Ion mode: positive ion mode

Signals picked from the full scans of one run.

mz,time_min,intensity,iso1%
862.220,3.33,9.4e2,35
130.068,3.33,4.6e2,16
817.172,3.33,3.5e2,37
381.145,3.33,2.7e2,21
494.122,3.33,2.1e2,25
202.129,3.34,6.4e2,-
415.172,3.34,4.8e2,-
416.165,3.34,3.1e2,18
253.119,3.34,3.0e2,-
548.039,3.34,2.5e2,25
907.268,3.34,2.5e2,-
207.068,3.42,2.6e2,-
277.172,3.60,3.1e2,-
407.110,3.70,2.1e2,-
773.214,3.72,5.2e2,37
741.224,3.73,1.7e3,36
595.166,3.73,4.2e2,-
433.118,3.73,3.1e2,22
225.080,3.82,8.6e2,-
440.045,3.82,3.6e2,-
386.125,3.82,3.2e2,-
664.113,3.82,2.7e2,-
208.077,3.82,2.6e2,-
665.121,3.82,2.6e2,-
441.053,3.82,2.5e2,-
399.125,3.85,8.7e2,24
237.074,3.86,6.7e2,15
160.081,3.86,4.5e2,15
533.001,3.86,2.5e2,27
757.214,3.87,2.3e2,37
193.131,3.91,3.7e2,-
524.141,3.93,4.0e2,31
757.218,3.97,1.9e3,36
207.070,3.97,3.3e2,17
207.143,4.01,4.1e2,19
1343.346,4.15,5.7e2,69
595.168,4.25,1.0e3,29
236.187,4.34,5.9e2,-
235.560,4.34,2.0e2,-
510.166,4.37,2.5e2,31
510.161,4.38,2.8e2,29
237.075,4.44,5.0e2,17
399.126,4.44,4.8e2,28
160.081,4.44,4.7e2,17
579.170,4.59,1.9e3,33
433.115,4.59,9.6e2,21
441.139,4.79,3.8e2,25
436.186,4.79,3.8e2,-
472.072,4.79,2.3e2,49
392.048,4.86,2.1e2,-
207.056,4.87,1.7e3,-
1075.160,4.87,1.5e3,51
340.081,4.87,9.7e2,-
735.085,4.87,9.5e2,36
1415.236,4.87,8.9e2,63
208.078,4.87,6.6e2,-
1045.200,4.87,5.3e2,50
341.090,4.87,5.2e2,24
698.192,4.87,4.7e2,36
1074.156,4.87,4.6e2,-
358.118,4.87,3.6e2,-
225.083,4.87,3.6e2,-
705.125,4.87,3.1e2,38
703.145,4.87,2.4e2,40
647.124,4.88,1.5e3,34
207.419,4.88,4.7e2,-
323.080,4.88,4.0e2,-
207.486,4.88,3.5e2,-
175.044,4.88,3.1e2,14
734.077,4.88,2.7e2,-
325.066,4.88,2.0e2,-
735.084,4.96,6.9e2,34
358.117,4.96,5.1e2,20
734.078,4.96,4.0e2,-
395.011,4.96,3.5e2,19
436.031,4.96,2.8e2,27
705.125,4.96,2.8e2,37
341.088,4.96,2.4e2,-
435.027,4.96,4.3e2,-
222.105,5.19,2.1e2,-
575.176,5.42,1.2e3,31
369.122,5.73,3.5e2,23
218.110,5.88,2.0e2,17
236.115,5.89,1.3e3,-
398.169,5.89,1.0e3,22
451.081,5.89,6.1e2,32
532.045,5.89,4.7e2,28
875.280,5.89,3.7e2,46
237.122,5.89,2.6e2,-
138.132,5.90,2.9e2,13
158.967,7.86,3.5e2,-
387.182,8.96,1.6e3,31
418.227,8.96,3.1e2,-
790.380,8.96,2.2e2,52
105.074,8.96,2.1e2,10
404.211,8.97,3.3e2,29
440.421,14.38,2.0e2,-
438.404,14.38,2.2e2,-
452.424,14.61,3.1e2,-
438.412,14.62,2.2e2,-
